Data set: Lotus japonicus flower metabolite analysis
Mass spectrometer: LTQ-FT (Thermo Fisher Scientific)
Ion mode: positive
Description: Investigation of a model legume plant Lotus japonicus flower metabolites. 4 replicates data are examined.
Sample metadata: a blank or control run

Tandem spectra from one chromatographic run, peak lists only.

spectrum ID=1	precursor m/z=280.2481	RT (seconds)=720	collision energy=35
mass | I (%)
:--- | :---
204.8478 | 100
149.0445 | 36
235.0227 | 10
167.0230 | 10
263.0324 | 9
249.1676 | 8
205.9508 | 8
237.8836 | 7
261.0681 | 6
238.9479 | 4

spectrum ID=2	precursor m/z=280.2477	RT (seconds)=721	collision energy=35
mass | I (%)
:--- | :---
204.8625 | 100
149.0551 | 37
234.9937 | 13
249.2221 | 12
205.8926 | 11
263.0609 | 11
166.9867 | 11
234.0835 | 9
204.2448 | 7
232.9870 | 5
238.8262 | 5
260.9171 | 4
239.9053 | 4

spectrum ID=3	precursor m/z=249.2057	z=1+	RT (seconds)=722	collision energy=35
mass | I (%)
:--- | :---
173.0081 | 100
115.0243 | 34
117.0546 | 15
174.0340 | 9
175.0080 | 8
231.0310 | 6
100.9995 | 6

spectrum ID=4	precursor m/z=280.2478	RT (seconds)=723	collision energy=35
mass | I (%)
:--- | :---
204.9275 | 100
149.0503 | 40
166.9803 | 11
235.0600 | 11
206.0117 | 10
263.0293 | 9
248.9913 | 8
234.1214 | 5
238.9968 | 5
201.1219 | 5
237.9125 | 5
261.1660 | 5

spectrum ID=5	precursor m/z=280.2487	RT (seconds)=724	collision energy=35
mass | I (%)
:--- | :---
204.8706 | 100
149.0958 | 39
249.0283 | 12
234.9476 | 12
206.0016 | 10
167.1131 | 9
262.9169 | 8
237.9580 | 7
234.0085 | 7
238.9634 | 5
201.1740 | 5
265.2592 | 4

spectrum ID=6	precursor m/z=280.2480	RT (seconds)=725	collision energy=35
mass | I (%)
:--- | :---
204.8976 | 100
149.0488 | 41
167.1225 | 10
235.0550 | 10
205.9717 | 10
249.1519 | 8
263.1081 | 8
237.9363 | 6
234.0490 | 6
261.0839 | 5

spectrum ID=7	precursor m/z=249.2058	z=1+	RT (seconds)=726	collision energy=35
mass | I (%)
:--- | :---
173.0680 | 100
115.0110 | 32
174.1329 | 11
101.0675 | 6
175.1394 | 5
231.0593 | 5

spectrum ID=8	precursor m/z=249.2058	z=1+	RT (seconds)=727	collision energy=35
mass | I (%)
:--- | :---
173.0361 | 100
114.9923 | 31
117.0210 | 11
174.0827 | 10
175.1274 | 8
101.0678 | 6
231.0347 | 5

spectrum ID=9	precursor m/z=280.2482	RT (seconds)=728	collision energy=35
mass | I (%)
:--- | :---
204.8806 | 100
149.0352 | 40
235.0425 | 13
249.0561 | 12
167.0426 | 12
263.0676 | 7
205.9567 | 7
234.0160 | 7
237.7387 | 6
261.0178 | 4

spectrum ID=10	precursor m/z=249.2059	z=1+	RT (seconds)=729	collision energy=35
mass | I (%)
:--- | :---
173.0315 | 100
115.0280 | 33
117.1220 | 12
174.0960 | 10
175.0645 | 6
101.0354 | 6
231.0093 | 5

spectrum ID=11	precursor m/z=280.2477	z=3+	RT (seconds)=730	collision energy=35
mass | I (%)
:--- | :---
204.8827 | 100
149.0347 | 39
205.9270 | 13
167.1081 | 10
234.9902 | 10
263.0009 | 8
237.8013 | 8
234.0224 | 8
261.0794 | 7
249.1069 | 7
240.0916 | 5

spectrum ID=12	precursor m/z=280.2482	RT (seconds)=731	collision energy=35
mass | I (%)
:--- | :---
204.9065 | 100
149.0043 | 37
205.9336 | 13
167.0689 | 11
235.0702 | 11
249.1544 | 11
263.0167 | 9
237.9114 | 7
234.1021 | 5
150.0267 | 4
261.8997 | 4

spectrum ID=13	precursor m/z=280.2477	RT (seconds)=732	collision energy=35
mass | I (%)
:--- | :---
204.8859 | 100
149.0154 | 41
235.0562 | 14
205.9670 | 14
167.0494 | 12
262.9807 | 11
249.2133 | 9
237.8759 | 7
234.0565 | 6
261.1967 | 6
239.0084 | 5
265.0616 | 4

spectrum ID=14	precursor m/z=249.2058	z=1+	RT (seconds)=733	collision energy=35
mass | I (%)
:--- | :---
173.0059 | 100
115.0247 | 30
117.0394 | 10
174.0623 | 9
174.9842 | 6
231.0466 | 5
101.1296 | 4

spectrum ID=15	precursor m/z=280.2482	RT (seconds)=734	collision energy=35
mass | I (%)
:--- | :---
204.9781 | 100
149.0621 | 43
234.9712 | 14
263.0664 | 13
167.0418 | 12
249.1597 | 11
237.8611 | 11
206.0225 | 11
234.0230 | 7
238.9538 | 5

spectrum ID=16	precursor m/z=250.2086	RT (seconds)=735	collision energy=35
mass | I (%)
:--- | :---
173.0160 | 100
115.0159 | 36
117.1451 | 10
174.0315 | 9
175.1073 | 7
101.0097 | 6
231.0131 | 5

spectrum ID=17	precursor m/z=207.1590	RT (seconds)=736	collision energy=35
mass | I (%)
:--- | :---
151.1179 | 100
133.1546 | 52
145.0886 | 30
89.0432 | 26

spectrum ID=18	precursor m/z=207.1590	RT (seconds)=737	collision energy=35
mass | I (%)
:--- | :---
151.0729 | 100
133.1741 | 50
145.1621 | 32

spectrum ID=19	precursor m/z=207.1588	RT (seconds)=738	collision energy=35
mass | I (%)
:--- | :---
151.0705 | 100
133.0772 | 47
145.1232 | 32

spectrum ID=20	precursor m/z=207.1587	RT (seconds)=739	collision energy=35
mass | I (%)
:--- | :---
151.1041 | 100
133.0907 | 58
145.1290 | 34

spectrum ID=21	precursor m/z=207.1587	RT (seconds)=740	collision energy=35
mass | I (%)
:--- | :---
151.0980 | 100
133.1693 | 54
145.0604 | 32

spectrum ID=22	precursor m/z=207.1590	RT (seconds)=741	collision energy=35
mass | I (%)
:--- | :---
151.0754 | 100
133.1487 | 54
145.0502 | 32
89.0504 | 30

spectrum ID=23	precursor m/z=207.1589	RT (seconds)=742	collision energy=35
mass | I (%)
:--- | :---
151.0294 | 100
145.1001 | 30
89.0720 | 28
189.0559 | 4

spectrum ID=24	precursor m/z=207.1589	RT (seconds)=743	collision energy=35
mass | I (%)
:--- | :---
151.0714 | 100
133.1073 | 52
145.1601 | 33
89.1143 | 28

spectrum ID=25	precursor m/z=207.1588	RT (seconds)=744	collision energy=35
mass | I (%)
:--- | :---
151.0743 | 100
133.0807 | 50
145.1775 | 28
89.0973 | 27

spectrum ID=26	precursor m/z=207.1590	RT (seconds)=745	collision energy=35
mass | I (%)
:--- | :---
151.0511 | 100
133.0883 | 54
145.1803 | 32
89.0781 | 28

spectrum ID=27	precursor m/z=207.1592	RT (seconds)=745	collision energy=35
mass | I (%)
:--- | :---
151.1377 | 100
145.1793 | 34
89.0234 | 29

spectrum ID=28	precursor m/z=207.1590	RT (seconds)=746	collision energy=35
mass | I (%)
:--- | :---
151.0854 | 100
133.1560 | 57
145.0856 | 33
89.0679 | 31

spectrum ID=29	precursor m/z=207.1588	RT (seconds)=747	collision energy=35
mass | I (%)
:--- | :---
151.0952 | 100
133.0349 | 52
145.0564 | 32

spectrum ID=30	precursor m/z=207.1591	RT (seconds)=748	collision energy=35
mass | I (%)
:--- | :---
151.1195 | 100
133.1130 | 52
145.0695 | 30
89.0430 | 27
152.1929 | 4

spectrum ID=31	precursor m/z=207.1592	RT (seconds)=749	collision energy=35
mass | I (%)
:--- | :---
151.0989 | 100
133.1013 | 48
145.1211 | 31
152.1683 | 4

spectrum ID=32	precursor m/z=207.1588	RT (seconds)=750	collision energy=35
mass | I (%)
:--- | :---
151.0961 | 100
133.1609 | 54
145.0842 | 33
89.0910 | 29

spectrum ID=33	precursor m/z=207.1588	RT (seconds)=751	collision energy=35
mass | I (%)
:--- | :---
151.1335 | 100
133.1254 | 59
145.1289 | 32
89.0718 | 29

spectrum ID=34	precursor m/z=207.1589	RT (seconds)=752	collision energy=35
mass | I (%)
:--- | :---
151.1829 | 100
133.0870 | 52
145.0642 | 30

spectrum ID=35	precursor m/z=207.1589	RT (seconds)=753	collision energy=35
mass | I (%)
:--- | :---
151.0948 | 100
133.1649 | 50
145.1744 | 31

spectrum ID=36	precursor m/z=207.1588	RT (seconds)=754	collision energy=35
mass | I (%)
:--- | :---
151.1374 | 100
133.0670 | 54
145.0827 | 32
89.0980 | 26

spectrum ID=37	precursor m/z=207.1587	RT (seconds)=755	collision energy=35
mass | I (%)
:--- | :---
151.0793 | 100
133.0674 | 53
89.0760 | 31
145.0619 | 30

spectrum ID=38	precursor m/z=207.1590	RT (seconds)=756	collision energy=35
mass | I (%)
:--- | :---
151.1676 | 100
133.0686 | 49
145.1091 | 32
89.0960 | 25

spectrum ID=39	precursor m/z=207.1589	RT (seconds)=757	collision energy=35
mass | I (%)
:--- | :---
151.1107 | 100
133.0547 | 51
145.0637 | 30
89.1030 | 27

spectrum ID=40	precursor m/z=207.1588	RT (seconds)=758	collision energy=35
mass | I (%)
:--- | :---
151.0562 | 100
89.0630 | 29
145.1843 | 29
152.0194 | 5

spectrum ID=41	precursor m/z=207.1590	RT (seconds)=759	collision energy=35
mass | I (%)
:--- | :---
151.1723 | 100
145.1183 | 31
89.1175 | 27

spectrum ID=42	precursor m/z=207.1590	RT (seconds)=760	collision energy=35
mass | I (%)
:--- | :---
151.0717 | 100
133.0736 | 53
145.0795 | 33
89.0818 | 28

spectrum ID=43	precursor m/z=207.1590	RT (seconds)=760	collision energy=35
mass | I (%)
:--- | :---
151.0923 | 100
133.0665 | 54
145.0752 | 32
89.0423 | 27

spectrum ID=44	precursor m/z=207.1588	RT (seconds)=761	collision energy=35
mass | I (%)
:--- | :---
151.0753 | 100
133.1117 | 53
145.1001 | 33
89.0360 | 28

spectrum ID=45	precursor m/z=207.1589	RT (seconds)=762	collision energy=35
mass | I (%)
:--- | :---
151.0902 | 100
133.0364 | 53
145.0746 | 29
89.1040 | 28

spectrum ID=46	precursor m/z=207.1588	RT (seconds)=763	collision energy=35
mass | I (%)
:--- | :---
151.0890 | 100
133.1703 | 52

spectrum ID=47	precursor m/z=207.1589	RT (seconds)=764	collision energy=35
mass | I (%)
:--- | :---
151.0938 | 100
133.1512 | 55
145.1583 | 29
89.0971 | 29

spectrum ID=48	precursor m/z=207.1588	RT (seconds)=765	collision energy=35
mass | I (%)
:--- | :---
151.1242 | 100
133.0704 | 48
145.0714 | 28
89.0781 | 27

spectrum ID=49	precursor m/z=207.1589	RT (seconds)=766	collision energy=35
mass | I (%)
:--- | :---
151.1020 | 100
133.0833 | 57
145.1805 | 35

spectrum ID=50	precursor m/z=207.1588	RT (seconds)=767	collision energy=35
mass | I (%)
:--- | :---
151.1229 | 100
133.0850 | 50
145.1044 | 30
89.1125 | 26

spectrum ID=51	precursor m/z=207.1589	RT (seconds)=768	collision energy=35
mass | I (%)
:--- | :---
151.0958 | 100
133.0763 | 54
145.0872 | 30
89.0813 | 26

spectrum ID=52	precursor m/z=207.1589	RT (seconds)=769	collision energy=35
mass | I (%)
:--- | :---
151.0621 | 100
133.1070 | 53
145.1577 | 33
89.0905 | 28

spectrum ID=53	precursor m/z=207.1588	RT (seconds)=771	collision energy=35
mass | I (%)
:--- | :---
151.0676 | 100
133.0887 | 49
145.0688 | 30
152.1109 | 4

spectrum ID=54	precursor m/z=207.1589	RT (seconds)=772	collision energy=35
mass | I (%)
:--- | :---
151.0705 | 100
133.0785 | 54
145.1582 | 32
89.0857 | 30

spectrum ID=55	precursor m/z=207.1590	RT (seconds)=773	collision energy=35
mass | I (%)
:--- | :---
151.1051 | 100
145.0968 | 30

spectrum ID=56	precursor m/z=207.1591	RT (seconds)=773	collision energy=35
mass | I (%)
:--- | :---
151.0796 | 100
133.0700 | 55
145.0610 | 31
89.0582 | 29

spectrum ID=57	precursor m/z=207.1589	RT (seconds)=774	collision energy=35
mass | I (%)
:--- | :---
151.0822 | 100
133.1035 | 54
145.0545 | 29
189.0221 | 5
152.1140 | 4

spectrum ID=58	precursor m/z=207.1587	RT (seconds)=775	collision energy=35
mass | I (%)
:--- | :---
151.0532 | 100
133.0873 | 51
89.0863 | 31

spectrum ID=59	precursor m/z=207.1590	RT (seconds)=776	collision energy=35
mass | I (%)
:--- | :---
151.0968 | 100
133.0780 | 58
145.0970 | 35
89.0613 | 30

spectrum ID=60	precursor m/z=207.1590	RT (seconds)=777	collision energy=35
mass | I (%)
:--- | :---
151.1841 | 100
133.1376 | 53
145.0749 | 30
89.1077 | 27

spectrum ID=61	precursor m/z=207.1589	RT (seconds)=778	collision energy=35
mass | I (%)
:--- | :---
151.0808 | 100
133.1662 | 54
145.0993 | 33
89.0624 | 29

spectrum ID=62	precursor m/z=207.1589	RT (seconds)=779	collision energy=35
mass | I (%)
:--- | :---
151.0896 | 100
133.1018 | 52
145.0970 | 33

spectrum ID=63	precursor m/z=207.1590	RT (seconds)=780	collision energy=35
mass | I (%)
:--- | :---
151.0869 | 100
133.0772 | 53
145.0898 | 32
89.0824 | 31

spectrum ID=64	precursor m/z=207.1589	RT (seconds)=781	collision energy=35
mass | I (%)
:--- | :---
151.0936 | 100
133.1005 | 51
145.0975 | 29
89.1129 | 28

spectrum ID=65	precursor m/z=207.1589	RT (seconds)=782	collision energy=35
mass | I (%)
:--- | :---
151.0388 | 100
133.1071 | 56
145.1087 | 34
89.0705 | 28

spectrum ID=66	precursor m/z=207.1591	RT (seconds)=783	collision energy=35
mass | I (%)
:--- | :---
151.1303 | 100
133.0983 | 51
145.0606 | 28
89.1216 | 27

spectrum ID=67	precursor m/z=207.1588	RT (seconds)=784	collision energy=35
mass | I (%)
:--- | :---
151.1896 | 100
133.0759 | 52
145.1588 | 28
89.0942 | 26

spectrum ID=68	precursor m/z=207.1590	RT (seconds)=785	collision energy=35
mass | I (%)
:--- | :---
151.0515 | 100
133.1762 | 54
145.1047 | 30
89.1077 | 26

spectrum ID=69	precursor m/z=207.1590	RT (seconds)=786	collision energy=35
mass | I (%)
:--- | :---
151.1071 | 100
133.1660 | 53
145.0868 | 31
89.0865 | 29

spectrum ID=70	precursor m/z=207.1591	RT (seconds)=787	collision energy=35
mass | I (%)
:--- | :---
151.0818 | 100
133.1713 | 56
145.1098 | 32

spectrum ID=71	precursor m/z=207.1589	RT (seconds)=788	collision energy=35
mass | I (%)
:--- | :---
151.0549 | 100
145.0961 | 39
89.0564 | 32
152.1580 | 6

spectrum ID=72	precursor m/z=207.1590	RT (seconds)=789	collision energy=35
mass | I (%)
:--- | :---
151.0970 | 100
133.1471 | 54
145.1475 | 29

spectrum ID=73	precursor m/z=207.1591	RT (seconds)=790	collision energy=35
mass | I (%)
:--- | :---
151.1054 | 100
133.0728 | 49
145.0706 | 32
89.1005 | 27

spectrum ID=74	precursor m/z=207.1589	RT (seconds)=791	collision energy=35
mass | I (%)
:--- | :---
151.0533 | 100
133.1066 | 49
89.1094 | 25
